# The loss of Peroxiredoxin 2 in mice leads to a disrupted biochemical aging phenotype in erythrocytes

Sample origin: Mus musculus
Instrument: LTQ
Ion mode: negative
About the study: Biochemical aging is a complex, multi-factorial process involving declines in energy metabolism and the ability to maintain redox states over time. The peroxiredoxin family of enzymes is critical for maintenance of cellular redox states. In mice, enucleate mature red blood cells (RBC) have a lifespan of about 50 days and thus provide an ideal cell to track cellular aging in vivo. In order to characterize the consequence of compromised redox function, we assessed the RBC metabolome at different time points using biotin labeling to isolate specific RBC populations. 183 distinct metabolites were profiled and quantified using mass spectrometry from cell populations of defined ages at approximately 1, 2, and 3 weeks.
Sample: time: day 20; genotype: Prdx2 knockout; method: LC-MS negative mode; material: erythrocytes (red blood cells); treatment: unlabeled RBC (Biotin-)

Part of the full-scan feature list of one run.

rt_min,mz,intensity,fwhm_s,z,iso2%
6.19,862.6,8.2e3,4,-,-
6.19,152.2,8.2e3,41,-,-
6.19,632.1,6.3e3,3,-,-
6.19,871.2,6.1e3,6,-,-
6.19,723.4,6.0e3,12,1,-
6.19,797.5,5.1e3,6,-,-
6.19,878.4,4.2e3,9,-,-
6.19,749.5,4.1e3,7,-,-
6.19,866.2,3.9e3,8,-,-
6.19,841.3,3.4e3,9,-,-
6.19,778.5,3.3e3,6,-,-
6.19,628.4,3.2e3,5,-,-
6.19,594.8,2.9e3,10,-,-
6.19,701.5,2.8e3,3,-,-
6.19,582.6,2.7e3,4,-,-
6.19,376.3,2.6e3,7,-,-
6.19,305.2,2.2e3,3,-,-
6.19,119.1,1.3e4,49,-,-
6.19,750.5,8.0e3,9,-,-
6.19,352.5,7.8e3,3,-,-
6.19,901.7,7.8e3,16,-,-
6.19,493.9,4.5e3,3,-,-
6.19,869.2,3.5e3,7,-,-
6.19,357.2,3.2e3,4,-,-
6.19,556.8,2.9e3,7,-,-
6.19,512.4,2.9e3,4,-,-
6.19,479.6,2.7e3,2,-,-
6.19,394.4,2.7e3,5,-,-
6.19,491.2,2.6e3,4,-,-
6.19,608.2,2.1e3,5,-,-
6.20,870.4,6.5e3,10,-,-
6.20,638.3,5.9e3,4,-,-
6.20,856.0,5.2e3,3,1,-
6.20,824.0,4.9e3,3,-,-
6.20,553.7,4.4e3,6,-,-
6.20,837.8,4.3e3,4,-,-
6.20,443.3,3.2e3,5,-,-
6.20,679.1,2.9e3,3,-,-
6.20,217.2,2.7e3,9,-,-
6.20,414.3,2.5e3,6,-,-
6.20,457.6,2.0e3,8,-,-
6.20,379.1,1.6e3,5,-,-
6.21,330.7,1.1e4,9,-,-
6.21,552.6,6.4e3,9,-,-
6.21,721.6,5.8e3,3,-,-
6.21,882.2,5.1e3,5,1,-
6.21,389.2,4.3e3,4,-,-
6.21,354.4,3.7e3,6,-,-
6.21,128.1,3.5e3,14,-,-
6.21,779.4,2.3e3,5,-,-
6.21,597.4,1.5e3,6,-,-
6.21,821.2,1.4e4,8,-,-
6.21,793.7,1.2e4,3,-,-
6.21,328.6,6.6e3,2,-,-
6.21,795.4,5.8e3,9,-,-
6.21,267.3,4.5e3,6,-,-
6.21,463.8,4.5e3,6,-,-
6.21,369.4,3.7e3,3,-,-
6.21,651.7,2.8e3,7,-,-
6.21,508.8,1.9e3,4,-,-
6.21,260.3,1.8e3,7,-,-
6.21,539.7,1.8e3,4,-,-
6.22,903.6,6.1e3,4,-,-
6.22,887.5,5.3e3,3,-,-
6.22,845.7,4.9e3,3,-,-
6.22,382.6,4.7e3,4,-,-
6.22,192.2,3.7e3,11,-,-
6.22,825.5,3.2e3,4,-,-
6.22,591.7,2.3e3,5,-,-
6.22,667.6,2.2e3,6,-,-
6.22,906.4,2.0e3,3,-,-
6.23,861.5,1.4e4,6,-,-
6.23,160.1,4.8e3,16,-,-
6.23,244.1,4.7e3,4,-,-
6.23,387.0,4.3e3,6,1,-
6.23,667.2,4.1e3,6,-,-
6.23,867.2,2.9e3,9,-,-
6.23,840.4,2.5e3,9,-,-
6.23,707.7,1.9e3,3,-,-
6.24,805.5,5.0e3,3,-,-
6.24,849.1,4.9e3,4,1,-
6.24,339.6,4.2e3,3,-,-
6.24,206.2,4.2e3,8,-,-
6.24,838.2,4.1e3,7,-,-
6.24,748.5,3.7e3,2,-,-
6.24,385.3,3.3e3,8,-,-
6.24,290.1,1.7e3,5,-,-
6.24,506.1,9.2e3,3,-,-
6.24,372.9,8.6e3,3,-,-
6.24,324.3,7.7e3,2,-,-
6.24,622.6,5.2e3,3,-,-
6.24,709.3,4.3e3,5,-,-
6.24,695.9,3.7e3,3,-,-
6.24,154.2,3.5e3,4,-,-
6.24,863.9,3.5e3,3,1,-
6.24,666.0,2.8e3,3,-,-
6.24,338.3,2.3e3,2,-,-
6.24,609.0,2.1e3,2,-,-
6.24,479.5,1.8e3,4,-,-
6.24,701.8,1.7e3,3,-,-
6.24,110.2,1.6e3,5,-,-
6.25,722.3,8.8e3,8,-,-
6.25,464.6,8.4e3,4,-,-
6.25,877.6,7.2e3,26,-,-
6.25,407.4,6.9e3,5,-,-
6.25,210.0,5.7e3,3,-,-
6.25,751.5,5.4e3,13,-,-
6.25,651.5,5.1e3,3,-,-
6.25,439.4,4.8e3,3,-,-
6.25,556.4,4.8e3,3,-,-
6.25,476.9,4.6e3,3,-,-
6.25,449.5,4.4e3,12,-,-
6.25,363.6,4.3e3,2,-,-
6.25,846.4,4.3e3,2,-,-
6.25,692.7,4.3e3,3,1,-
6.25,301.4,4.1e3,1,-,-
6.25,679.7,4.1e3,3,-,-
6.25,393.6,3.7e3,3,-,-
6.25,504.5,3.3e3,3,-,-
6.25,815.8,2.8e3,4,-,-
6.25,378.7,2.7e3,3,-,-
6.25,443.5,2.6e3,6,-,-
6.25,237.2,2.4e3,4,-,-
6.25,368.3,2.4e3,7,-,-
6.25,394.3,2.4e3,4,-,-
6.25,828.3,2.3e3,2,-,-
6.25,746.6,2.2e3,3,-,-
6.25,739.9,2.0e3,5,-,-
6.25,605.5,1.7e3,4,-,-
6.25,435.5,1.5e3,3,-,-
6.26,848.2,9.5e3,8,-,-
6.26,392.4,5.7e3,10,-,-
6.26,407.7,5.1e3,4,-,-
6.26,774.6,4.8e3,4,-,-
6.26,706.9,4.2e3,6,-,-
6.26,570.6,4.2e3,3,1,-
6.26,689.7,4.0e3,3,-,-
6.26,156.3,3.9e3,4,-,-
6.26,891.3,3.2e3,3,-,-
6.26,812.5,2.9e3,3,-,-
6.26,735.9,2.5e3,3,-,-
6.26,618.7,2.5e3,3,-,-
6.26,932.4,2.4e3,4,-,-
6.26,534.5,2.3e3,3,-,-
6.26,482.4,2.3e3,3,-,-
6.26,673.6,2.1e3,6,-,-
6.26,523.8,1.8e3,4,-,-
6.26,893.5,1.8e3,3,-,-
6.26,702.6,1.7e3,3,-,-
6.26,454.5,1.4e3,5,-,-
6.27,554.6,1.3e4,4,-,-
6.27,835.6,1.2e4,2,-,-
6.27,763.6,1.1e4,2,-,-
6.27,464.3,8.6e3,3,-,-
6.27,592.5,6.6e3,4,-,-
6.27,632.0,5.8e3,3,-,-
6.27,680.8,5.4e3,7,-,-
6.27,398.5,5.0e3,3,-,-
6.27,441.4,5.0e3,4,-,-
6.27,442.8,4.8e3,4,-,-
6.27,700.6,3.6e3,5,-,-
6.27,296.4,3.6e3,15,-,-
6.27,636.6,3.5e3,4,-,-
6.27,708.6,3.4e3,3,-,-
6.27,388.9,3.0e3,3,-,-
6.27,429.3,2.7e3,6,-,-
6.27,263.1,2.6e3,3,-,-
6.27,508.2,1.7e3,4,-,-
6.27,472.4,5.3e3,3,-,-
6.27,280.6,4.9e3,2,-,-
6.27,369.0,4.1e3,4,-,-
6.27,848.6,4.0e3,2,-,-
6.27,338.8,3.6e3,5,-,-
6.27,653.3,3.4e3,5,-,-
6.27,442.5,2.9e3,4,-,-
6.27,678.5,2.4e3,3,-,-
6.27,811.3,2.4e3,3,-,-
6.27,627.0,2.2e3,3,-,-
6.27,584.7,1.8e3,4,-,-
6.27,292.2,1.7e3,4,-,-
6.27,879.8,1.4e3,2,-,-
6.28,425.2,1.4e4,2,1,-
6.28,630.3,5.8e3,2,-,-
6.28,226.2,2.6e3,18,-,-
6.28,400.3,2.0e3,2,-,-
6.28,710.9,1.8e3,3,-,-
6.28,358.1,1.6e3,3,-,-
6.28,778.0,1.5e3,3,-,-
6.29,105.9,5.1e3,3,-,-
6.29,392.0,1.7e3,4,-,-
6.29,349.3,1.5e3,4,-,-
6.30,326.6,3.2e3,2,-,-
6.30,825.1,1.5e3,2,-,-
6.30,242.9,1.3e4,4,-,-
6.31,312.5,5.6e3,4,-,-
6.31,490.5,1.8e3,3,-,-
6.31,402.2,1.3e3,2,-,-
6.31,436.3,1.2e3,3,-,-
6.31,575.5,1.2e3,3,-,-
6.32,532.6,2.8e3,3,-,-
